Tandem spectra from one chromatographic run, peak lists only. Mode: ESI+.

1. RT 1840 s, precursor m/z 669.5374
strong (>30%): 557.4080 613.4921
medium (5-30%): 501.3921

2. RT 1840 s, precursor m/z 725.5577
strong (>30%): 453.3450 543.4871 551.5530 337.2141 667.4590
medium (5-30%): 585.5650 184.1170 239.1860 363.2910 623.8391 708.4651 71.0880 542.4980 390.3210 146.8580 667.8611 521.5010 708.8250 484.0090 118.9830 264.1520 80.9910 148.9950 341.3560 93.0660 243.1430 203.1780 109.0930

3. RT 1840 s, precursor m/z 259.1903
strong (>30%): 101.1070 175.0771 56.9730 129.1010 111.1150 135.0830 99.0860 148.9961 123.0561 68.9800 143.1230 240.9690 95.0971 93.1270 147.0320 177.1941 133.1750 173.0670
medium (5-30%): 71.0590 244.1521 82.9760 119.0971 189.0000 45.0341 109.0941 89.0451 157.1791 97.0671

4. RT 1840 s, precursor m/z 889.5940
strong (>30%): 605.4141
medium (5-30%): 633.3480 184.1120 86.0860 619.4280 257.9060 843.5831 642.5450

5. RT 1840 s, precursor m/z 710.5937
strong (>30%): 264.2610 586.6660
medium (5-30%): 236.1801 250.2930 675.6090
weak (<5%): 569.5800

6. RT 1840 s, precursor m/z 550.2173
strong (>30%): 384.8491 468.8980 426.8250 356.7700
medium (5-30%): 239.0231 497.2440 240.0670 223.0790 221.0211 241.1100 511.0050 297.0920 372.2230 225.1260 167.0701 223.9951 302.0410 222.0690 227.0570 298.0670 370.0231 301.0830 149.0140 356.0230 241.9490 296.1270 226.0080 441.3430

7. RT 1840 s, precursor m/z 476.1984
strong (>30%): 142.0750 149.0571
medium (5-30%): 301.9780 226.9031 301.0461 241.0340 225.0701 298.1260 166.9331 240.2191 87.9311 226.0350 370.2821 239.2291 222.0351 372.1590 299.9740 242.1010 223.2670 371.0460 167.8530 299.1261 228.0460 150.9231 168.1610 122.9690 358.2281 297.0040

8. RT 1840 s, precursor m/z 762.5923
strong (>30%): 184.0430
medium (5-30%): 185.0540 186.0820
weak (<5%): 86.0711

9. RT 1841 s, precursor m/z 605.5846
strong (>30%): 299.2740 346.3541 570.6120 587.6440
medium (5-30%): 365.3831 81.0520 83.0400 69.0580 135.1250 109.0640 364.2960 121.1480 264.1110 272.2790 85.0370 257.8831 392.4341 67.0350
weak (<5%): 422.2480 86.0400 111.0750 71.0160

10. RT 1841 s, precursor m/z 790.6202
strong (>30%): 184.1160 185.0630
medium (5-30%): 186.0570

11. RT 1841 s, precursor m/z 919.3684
strong (>30%): 342.3870 184.0540
medium (5-30%): 902.2401 184.9960 85.9781
weak (<5%): 309.3260 845.4920 221.0470 619.6321

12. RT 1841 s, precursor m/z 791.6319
strong (>30%): 184.0741 185.0421 186.0630
medium (5-30%): 187.0461 86.0761 314.3611

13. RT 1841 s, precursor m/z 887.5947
strong (>30%): 284.0001 586.6370
medium (5-30%): 184.0110 774.3771 604.6630 86.1061 627.5701 869.6011 267.0110 621.3560 341.1960 613.3530 828.6251 851.5970 364.4241 268.0450 703.8301 121.0400 554.5140 641.4720 453.1251 264.2060 887.6000
weak (<5%): 620.4650 621.0060 97.0550 426.9310 595.5700

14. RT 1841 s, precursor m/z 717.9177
strong (>30%): 184.0820 428.7070
medium (5-30%): 470.8650 512.8810 386.6550 401.8611 523.8350 580.8881 442.6680 358.6550 608.0160 495.7560 400.7410 485.9300 469.7110 356.7780 387.0171 516.6661 538.0170 545.1710 544.8270 528.8110 427.7480 565.9750 522.9680 402.7300 384.7790 496.2140

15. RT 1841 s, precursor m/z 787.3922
strong (>30%): 183.8870
medium (5-30%): 87.0010 264.2820 769.7620
weak (<5%): 586.6671 99.8630

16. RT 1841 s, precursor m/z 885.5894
strong (>30%): 184.0690 283.9341 867.6870
medium (5-30%): 104.0941 620.5861 86.0640 849.5820 642.3160 281.8730 602.5471 571.1990 261.0260 308.0751 319.8141 754.6010
weak (<5%): 586.5231 666.3900

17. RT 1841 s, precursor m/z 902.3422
strong (>30%): 183.9510
medium (5-30%): 343.2910 342.4140 184.9380 86.0260

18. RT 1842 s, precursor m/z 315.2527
strong (>30%): 203.1911 139.0851 226.1021 121.0591 81.0250 54.9590 149.0090 91.0460 56.9980 71.0350 92.0050
medium (5-30%): 185.0461 225.0390 68.9650 97.0490 82.0231 55.9391 93.0551 111.0250 99.0270 151.0020 149.9131 95.0420 187.1940 100.1291 82.9840 173.0310 131.0641

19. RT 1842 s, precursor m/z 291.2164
strong (>30%): 56.9650 121.0810 95.0210 109.0810 189.1430
medium (5-30%): 273.1990 58.9361 245.1651 179.2031 230.9740 68.9791 196.8290 135.0161 101.0091 137.0600 146.8781 82.9651 160.9940 255.0360 99.0521 107.1421 71.0360 85.0310 133.1370 66.9950 80.9480 212.7890 88.8901

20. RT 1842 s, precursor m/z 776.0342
strong (>30%): 512.9510 184.0610 580.9290 428.7200 544.8160 607.9550 516.7401 718.0890 470.7910 386.9060 358.8481
medium (5-30%): 528.9581 402.7061 485.7290 359.4301 566.0710 426.8190 471.2120 511.9021 442.9311 593.7980 427.7031 555.0730 500.3761 497.9030 517.8821 142.0000 517.0910

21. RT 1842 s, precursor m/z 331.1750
strong (>30%): 98.9950
medium (5-30%): 229.1060 91.0801 54.9060 271.0360 117.0340 56.9250 95.0600 313.2670 81.0171 108.0640 137.0051 70.9960 72.9591 176.8911
weak (<5%): 132.9821 148.9811 163.1341 91.9750

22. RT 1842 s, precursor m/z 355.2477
strong (>30%): 284.9790 91.0580 73.0000
medium (5-30%): 268.9930 57.0070 267.0630 165.0450 248.9991
weak (<5%): 85.0551 151.1040 277.2161

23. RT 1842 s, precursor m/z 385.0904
strong (>30%): 225.0101 239.0370 356.7680 221.0190
medium (5-30%): 299.0150 149.0110 99.0390 72.9790 295.1760 227.0360 166.9641 91.0181 102.0610 313.0930
weak (<5%): 184.1071

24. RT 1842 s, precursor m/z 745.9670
strong (>30%): 184.0680 286.2820
medium (5-30%): 622.8450 604.5831 498.9521 185.0371 540.8960 513.7680 86.0901 703.7671

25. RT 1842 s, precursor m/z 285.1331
strong (>30%): 99.0710 144.0990 142.0480 88.0280 143.0560 56.9450 268.9201 54.9730 71.0480 109.0260 160.8940 125.0981
medium (5-30%): 267.0540 89.0600 62.9410 85.0900 215.9190 145.0571 95.0560 69.0890 270.9720 83.0800 243.2071 149.1160 196.9640 159.9660 269.2500 213.1110

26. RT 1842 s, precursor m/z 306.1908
strong (>30%): 98.9640
medium (5-30%): 111.1090 73.0160 288.2610 88.9740 246.0451 81.0830 120.9801 264.1660 227.9541 229.1261 185.0620 260.2880 151.1320
weak (<5%): 82.9250 165.1221 105.0951 71.0140 154.1801

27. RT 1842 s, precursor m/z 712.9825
strong (>30%): 382.7720 576.9170 466.8000 604.0870 424.9760 508.8491 509.1680 354.7800
medium (5-30%): 513.7241 482.0270 540.9220 513.0790 477.8521 561.8461 562.2490 439.7570 397.9230 424.4830 562.9681 184.1571 398.6580 439.2621 512.7600 425.4581 95.0280 614.8120 470.4540 440.3030

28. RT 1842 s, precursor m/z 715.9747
strong (>30%): 511.7931 385.7511 427.7110 469.7521 580.0010 606.9370 183.9180 426.8040 512.1420
medium (5-30%): 564.9180 400.6520 516.0101 565.7500 543.9970 484.7531 523.0161 442.7730 522.6240 510.9380 468.8470 516.6600 494.9050 483.8560 401.0900 357.7460 514.8231 550.7300 428.1981

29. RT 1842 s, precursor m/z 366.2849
strong (>30%): 101.1020 58.9780 88.0460 114.9861 68.9710 324.1180 159.1171 284.3160 109.0711
medium (5-30%): 97.0581 270.3371 102.1131 202.0390 330.1741 338.1781 111.0021 123.0900 288.2000 241.1861 237.1560 81.0190 331.3540 143.0380 283.1271 133.1590 143.9990 247.3021 186.1011

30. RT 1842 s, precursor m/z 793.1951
strong (>30%): 184.0360
medium (5-30%): 184.9560 315.3520 316.3241 86.0210 734.6121

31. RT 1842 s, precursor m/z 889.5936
strong (>30%): 607.3441 184.0780 606.4210
medium (5-30%): 86.1010 635.4280 103.9680 548.4210 845.7110 305.9471 786.5300 863.3350 259.8921 547.3101 621.3150
weak (<5%): 259.0100 644.5731 349.1830

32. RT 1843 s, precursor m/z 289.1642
strong (>30%): 99.0970 56.9130 85.0530 271.0320 160.9611 215.1490
medium (5-30%): 187.0330 163.0451 70.8831 229.2880 123.1420 191.0880 149.1760 173.0581 134.9910 150.9860 81.1130 119.0441 201.1531 203.1811 125.0131 97.0600 121.1220 69.0240 205.1970 231.2660 62.9531 145.1680

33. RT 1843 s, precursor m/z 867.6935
strong (>30%): 184.0840
medium (5-30%): 185.1060 104.1031 284.0540 86.0601 186.1000

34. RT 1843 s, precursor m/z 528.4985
strong (>30%): 102.1141
medium (5-30%): 184.0700 469.3190 85.0340
weak (<5%): 510.4450

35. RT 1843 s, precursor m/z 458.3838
strong (>30%): 127.1220 308.2890 203.1860
medium (5-30%): 199.1620 181.1180 88.0721 185.1651 109.0600 315.3580 194.0591 71.0590 284.1631 359.1770 360.8140 89.0401 396.2131 340.2150 214.9870 97.0090 329.2180
weak (<5%): 131.0680 74.0910 95.0680 152.9741 106.9780 334.6841 177.2300 250.7240

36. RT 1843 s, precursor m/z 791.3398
strong (>30%): 184.0291
medium (5-30%): 186.0860 185.0470 315.3420 186.9760 86.0621
weak (<5%): 314.3340

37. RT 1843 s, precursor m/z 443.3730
strong (>30%): 239.0930 221.0910 203.0730
medium (5-30%): 149.0500 299.0821 68.9790 167.0370 201.1800 73.0660 91.0241 165.0330 139.1621 185.0950 285.0270 281.1341 183.9821 56.9520 354.9310 95.0530 183.0721 137.0610
weak (<5%): 387.3481 413.2561 355.2771 121.1500 111.0641 99.0381

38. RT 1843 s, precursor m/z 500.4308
strong (>30%): 203.1061 102.1250 485.2321 56.9550
medium (5-30%): 59.0280 86.0490 440.6760 444.2401 59.9630 388.1660 444.7541 306.3260 361.1420 464.5540 485.9330 397.0291 447.7860 184.9440 384.8760 465.4040 128.8321 356.0510 68.9320 336.0760 144.1731 216.9420 242.8800 325.1430

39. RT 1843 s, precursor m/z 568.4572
strong (>30%): 568.4650 368.2480
medium (5-30%): 184.0201 123.0040 104.1371 515.4000 102.1240 328.3230 284.3501
weak (<5%): 85.9220 282.1631 302.3381 512.1650 215.1900 217.0470 285.1801 97.1310 300.2760 298.2470 354.9100 550.7051 467.6540 201.9770 550.2580 129.0770 106.9800 393.3640 94.9780

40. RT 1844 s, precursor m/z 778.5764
strong (>30%): 184.1030 262.1981 387.3710 778.5660
medium (5-30%): 146.8970 595.4250 595.8130 86.1150 654.5930 735.6760 637.6050 186.1841 121.0731 719.7700 250.2491 163.9840 392.2680 208.2071
weak (<5%): 270.8650 315.3870 149.0550

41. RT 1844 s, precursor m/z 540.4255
strong (>30%): 340.3651
medium (5-30%): 507.1451 102.0611 133.0801 283.2050 300.2050 300.9171 375.6901 487.0440 335.2310 114.0471 522.5500 149.0510 283.8531
weak (<5%): 282.0580 426.2131 298.9931 278.2750

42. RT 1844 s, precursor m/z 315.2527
strong (>30%): 216.1310 140.1140 57.0781 139.1700 54.9420 102.0000 259.9360 81.0470 158.9660
medium (5-30%): 95.0690 123.0970 121.1111 92.9260 176.0120 203.9430 122.1590 184.0680 204.2550 83.0180 148.9490 253.1861 98.0580 55.9490 69.0220 91.0270 202.9030 257.1360 85.0221

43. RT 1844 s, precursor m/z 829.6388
strong (>30%): 184.0540
medium (5-30%): 185.0961 186.0290 86.1160 646.5240

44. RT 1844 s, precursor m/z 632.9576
strong (>30%): 552.0260 509.9980 467.8700 425.8170 398.9520
medium (5-30%): 399.6561 468.7520 383.7350 468.2890 482.8900 384.0350 524.8790 510.9290 441.0321 355.8160 509.6860 384.3830 481.7241 384.9610 424.6740 383.3810 575.2770 397.9550 413.8331 583.8481 356.1690 441.8080 480.5190

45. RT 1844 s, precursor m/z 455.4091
strong (>30%): 231.1420 123.1260 70.9931 343.1611 149.0851
medium (5-30%): 167.0321 184.2021 120.9171 252.9960 81.0390 202.1141 393.4771 84.9900 437.1710 189.2000 446.2610 152.9561 202.8430 116.0150 225.0341 305.8520 212.8131 362.0680 112.1010 155.0110 366.9601 371.3170 354.2231

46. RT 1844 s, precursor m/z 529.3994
strong (>30%): 184.0460
medium (5-30%): 511.4781 102.1360

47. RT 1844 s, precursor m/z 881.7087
strong (>30%): 184.0871
medium (5-30%): 185.0771 186.0350

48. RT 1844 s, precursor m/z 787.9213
strong (>30%): 264.2870 182.8500 586.6710 98.9430 104.8760 105.8660 769.7820
medium (5-30%): 107.0201 125.9560 128.0381 95.9060 185.9450 710.6010 604.6910 120.0760 364.3911

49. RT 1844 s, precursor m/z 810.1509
strong (>30%): 184.1380
medium (5-30%): 627.6041 751.6600 86.1111

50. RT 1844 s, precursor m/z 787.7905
strong (>30%): 184.7910 183.8850
medium (5-30%): 184.1990
weak (<5%): 87.1041

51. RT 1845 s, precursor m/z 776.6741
strong (>30%): 184.0231 652.6700
medium (5-30%): 593.5551 185.0500 146.8801 717.5700 385.3060 653.1970 571.5790
weak (<5%): 186.0190

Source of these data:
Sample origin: Homo sapiens
Mass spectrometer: Orbitrap Eclipse
Study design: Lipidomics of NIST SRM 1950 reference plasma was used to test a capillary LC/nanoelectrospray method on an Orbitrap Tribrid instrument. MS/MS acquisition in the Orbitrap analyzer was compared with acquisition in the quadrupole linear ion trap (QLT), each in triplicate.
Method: MS/MS in quadrupole linear ion trap
Material: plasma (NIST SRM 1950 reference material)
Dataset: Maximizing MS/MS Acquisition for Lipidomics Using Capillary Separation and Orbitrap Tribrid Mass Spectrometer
